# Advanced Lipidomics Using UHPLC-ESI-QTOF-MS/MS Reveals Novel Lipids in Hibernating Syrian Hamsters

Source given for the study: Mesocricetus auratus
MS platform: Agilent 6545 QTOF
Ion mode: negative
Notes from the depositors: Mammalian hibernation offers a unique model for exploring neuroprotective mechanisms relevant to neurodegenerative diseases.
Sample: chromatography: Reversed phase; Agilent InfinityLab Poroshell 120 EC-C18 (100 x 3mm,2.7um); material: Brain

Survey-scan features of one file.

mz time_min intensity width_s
511.016 3.89 7.6e2 18
65.002 3.89 6.5e2 24
866.575 3.89 1.6e3 10
632.392 3.89 8.1e2 4
587.379 3.90 2.3e3 3
949.528 3.90 7.8e2 4
715.973 3.91 8.9e2 25
89.024 3.91 8.0e2 4
829.502 3.91 7.1e2 7
867.578 3.91 9.5e2 10
931.519 3.91 8.8e2 3
117.018 3.92 7.3e2 1
321.278 3.92 6.3e2 3
469.027 3.92 7.3e2 32
158.126 3.92 6.8e2 3
948.577 3.92 6.2e2 6
363.291 3.93 1.8e3 2
599.525 3.93 6.0e2 1
882.570 3.93 1.5e3 4
379.260 3.93 8.3e2 1
394.330 3.93 7.1e2 22
411.347 3.95 6.4e2 8
850.580 3.95 1.2e3 7
435.346 3.95 6.9e2 9
379.253 3.96 1.9e3 4
423.225 3.96 5.8e2 4
529.273 3.96 3.4e3 5
692.556 3.96 2.2e3 5
405.260 3.96 7.0e2 5
703.573 3.97 3.1e3 5
835.527 3.97 1.3e3 3
622.516 3.97 7.8e2 3
473.266 3.97 7.8e2 4
278.186 3.97 6.2e2 9
671.520 3.98 3.2e3 3
1204.265 3.98 2.2e3 4
753.523 3.98 2.2e3 4
349.273 3.98 1.8e3 3
391.261 3.98 1.6e3 4
509.432 3.98 1.3e3 5
862.509 3.98 1.2e3 9
612.279 3.98 6.6e2 5
423.295 3.98 5.9e2 8
719.618 3.99 2.9e3 3
689.557 3.99 2.6e3 6
479.373 3.99 2.2e3 4
368.242 3.99 1.6e3 5
487.262 3.99 9.4e2 5
393.268 3.99 8.8e2 4
569.265 3.99 8.1e2 5
917.529 3.99 6.2e2 5
469.306 3.99 1.8e3 5
846.513 3.99 1.5e3 15
421.299 3.99 1.3e3 6
614.381 3.99 1.1e3 3
735.612 3.99 7.9e2 4
737.484 3.99 6.6e2 8
475.342 4.00 3.4e3 5
611.276 4.00 2.0e3 5
590.355 4.00 1.7e3 4
613.375 4.00 1.3e3 4
693.555 4.00 1.0e3 5
699.591 4.00 9.0e2 3
811.630 4.00 8.0e2 3
452.343 4.00 6.0e2 4
611.574 4.01 3.8e3 3
610.577 4.01 1.9e3 3
693.278 4.01 7.3e2 6
563.333 4.01 6.9e2 4
514.337 4.01 6.3e2 5
949.529 4.02 7.2e2 3
451.340 4.02 1.4e3 4
527.394 4.02 9.9e2 4
359.294 4.03 1.0e3 4
553.375 4.03 6.6e2 4
477.357 4.04 1.8e3 3
589.404 4.04 1.2e3 3
933.533 4.04 6.8e2 9
469.299 4.04 1.2e3 7
257.239 4.05 1.3e3 13
848.563 4.06 9.3e2 4
848.525 4.06 5.9e2 8
864.558 4.07 6.0e2 11
340.285 4.07 6.4e2 5
318.280 4.08 6.4e2 3
545.369 4.08 1.3e3 4
407.270 4.08 1.9e3 3
555.288 4.08 1.0e3 4
491.357 4.09 1.9e3 3
717.569 4.09 1.9e3 4
473.286 4.09 1.3e3 5
405.269 4.09 9.4e2 3
637.291 4.09 6.6e2 3
716.575 4.09 8.8e2 3
375.290 4.09 5.9e2 4
729.588 4.10 1.2e3 4
417.277 4.10 6.3e2 4
619.566 4.10 5.9e2 3
517.298 4.11 7.5e2 11
408.282 4.11 6.0e2 2
412.343 4.11 2.7e3 4
715.573 4.11 1.3e3 5
369.301 4.11 1.3e3 11
383.316 4.11 1.0e3 28
451.333 4.11 7.0e2 6
509.347 4.12 2.3e3 4
508.341 4.13 2.0e3 3
511.353 4.14 1.7e3 21
395.313 4.14 1.2e3 23
850.580 4.14 1.1e3 5
510.350 4.14 7.7e2 5
102.965 4.14 6.2e2 17
628.399 4.14 5.9e2 5
483.368 4.14 6.4e2 3
359.296 4.15 1.3e3 3
265.254 4.15 9.4e2 2
715.454 4.15 8.7e2 3
844.497 4.15 1.6e3 4
429.302 4.16 5.9e2 5
668.591 4.17 7.7e2 4
461.331 4.17 6.9e2 5
402.307 4.18 7.6e2 4
667.587 4.18 1.7e3 3
422.313 4.18 7.0e2 4
508.349 4.18 6.3e2 2
437.274 4.19 1.1e3 4
643.578 4.19 9.7e2 5
223.020 4.19 7.6e2 6
477.289 4.19 7.6e2 4
495.367 4.19 3.6e3 6
403.304 4.19 3.1e3 4
425.306 4.19 2.1e3 3
424.312 4.19 1.1e3 3
419.263 4.19 1.0e3 4
394.330 4.19 6.3e2 2
534.356 4.20 3.6e3 3
423.310 4.20 2.2e3 4
451.326 4.20 7.2e2 2
143.991 4.20 6.9e2 7
355.286 4.21 7.0e2 16
684.423 4.22 7.2e2 3
786.527 4.22 6.4e2 4
559.383 4.22 6.3e2 5
826.488 4.23 9.5e2 11
116.972 4.23 6.0e2 4
435.346 4.23 6.5e2 7
355.321 4.24 1.9e3 5
465.356 4.24 5.9e2 3
297.279 4.25 3.9e3 4
468.281 4.25 2.4e3 17
503.358 4.25 9.1e2 3
415.319 4.26 2.6e3 3
699.592 4.26 6.4e2 2
112.986 4.26 3.0e3 18
441.321 4.26 6.2e2 4
501.343 4.26 1.0e3 3
521.275 4.26 9.5e2 5
519.281 4.26 8.0e2 3
496.327 4.26 6.2e2 3
340.285 4.27 9.7e2 2
147.004 4.27 6.7e2 6
547.385 4.27 7.7e2 5
827.492 4.27 7.1e2 6
455.278 4.27 6.2e2 8
381.337 4.28 1.5e3 4
515.358 4.28 3.8e3 7
650.500 4.28 5.8e2 3
437.274 4.29 3.1e3 7
132.923 4.29 6.1e2 32
850.579 4.29 1.0e3 9
469.306 4.30 2.8e3 19
932.581 4.30 5.8e2 9
419.263 4.30 3.2e3 7
523.338 4.30 6.3e2 5
767.482 4.30 6.0e2 2
294.180 4.30 5.8e2 13
450.306 4.30 2.2e3 7
422.313 4.30 1.8e3 5
675.459 4.30 1.5e3 4
785.495 4.30 1.3e3 7
593.019 4.30 1.0e3 8
447.270 4.30 7.8e2 6
691.455 4.30 7.8e2 6
774.526 4.30 7.4e2 7
424.310 4.31 3.5e3 5
402.307 4.31 2.9e3 5
830.518 4.31 2.3e3 10
297.152 4.31 2.2e3 11
743.601 4.31 2.1e3 3
722.597 4.31 2.0e3 3
846.515 4.31 1.5e3 5
812.508 4.31 1.5e3 17
763.607 4.31 1.5e3 5
828.503 4.31 1.4e3 6
511.016 4.31 1.3e3 5
801.492 4.31 1.2e3 7
477.289 4.31 1.2e3 6
439.270 4.31 1.2e3 6
803.503 4.31 9.8e2 11
223.022 4.31 9.7e2 5
